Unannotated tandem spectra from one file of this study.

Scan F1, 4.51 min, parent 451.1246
#m/z;相対強度
123.045;5
151.037;7
161.023;22
163.037;18
179.033;4
181.045;4
192.025;4
193.045;4
207.020;6
209.045;59
210.049;9
221.045;15
239.056;26
240.059;4
311.059;6
313.073;17
329.069;8
331.082;88
332.086;18
333.087;4
343.083;7
361.096;27
362.100;5
385.002;7
451.125;100
